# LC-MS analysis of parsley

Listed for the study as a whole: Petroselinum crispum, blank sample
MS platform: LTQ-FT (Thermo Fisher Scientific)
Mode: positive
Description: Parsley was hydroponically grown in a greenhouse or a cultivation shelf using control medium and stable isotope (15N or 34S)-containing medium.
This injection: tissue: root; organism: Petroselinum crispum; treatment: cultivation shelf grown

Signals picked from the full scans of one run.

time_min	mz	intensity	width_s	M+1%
11.85	829.0328	4.1e4	10	-
11.85	750.3314	4.0e4	14	-
11.85	877.8893	3.8e4	14	-
11.85	750.9873	3.8e4	27	-
11.85	127.3340	3.2e4	16	-
11.88	585.2678	8.6e4	16	-
11.88	1343.8842	6.9e4	27	-
11.88	561.6345	5.6e4	29	-
11.88	425.3223	5.0e4	25	-
11.88	327.4916	3.8e4	25	-
11.88	910.4141	3.1e4	12	-
11.88	781.3773	3.1e4	10	-
11.91	502.6559	1.1e5	8	-
11.91	586.7876	4.8e4	14	-
11.91	1126.1455	4.7e4	23	-
11.91	614.3137	2.9e4	13	-
11.91	293.1368	2.8e4	24	-
11.95	1353.9946	6.2e4	31	-
11.95	1348.9171	5.5e4	27	-
11.98	585.7748	1.2e5	14	-
11.98	537.1912	7.5e4	12	-
11.98	460.7637	4.6e4	18	-
12.01	502.6399	1.0e5	13	-
12.04	691.1082	1.1e5	32	-
12.04	552.8906	1.0e5	48	-
12.04	1382.1637	5.8e4	23	-
12.04	789.8343	5.8e4	15	-
12.04	503.1710	5.7e4	11	-
12.04	394.9230	4.6e4	27	-
12.04	425.3013	3.6e4	6	-
12.04	368.5936	3.5e4	19	-
12.07	491.2079	1.1e5	11	-
12.07	294.1293	4.3e4	7	-
12.10	489.1921	7.3e4	9	-
12.10	148.0599	5.1e4	15	-
12.10	295.1133	3.7e4	8	-
12.13	666.2079	7.8e4	11	21
12.13	504.1553	7.6e4	11	17
12.17	330.1391	1.3e5	12	12
12.20	183.0856	8.4e4	6	-
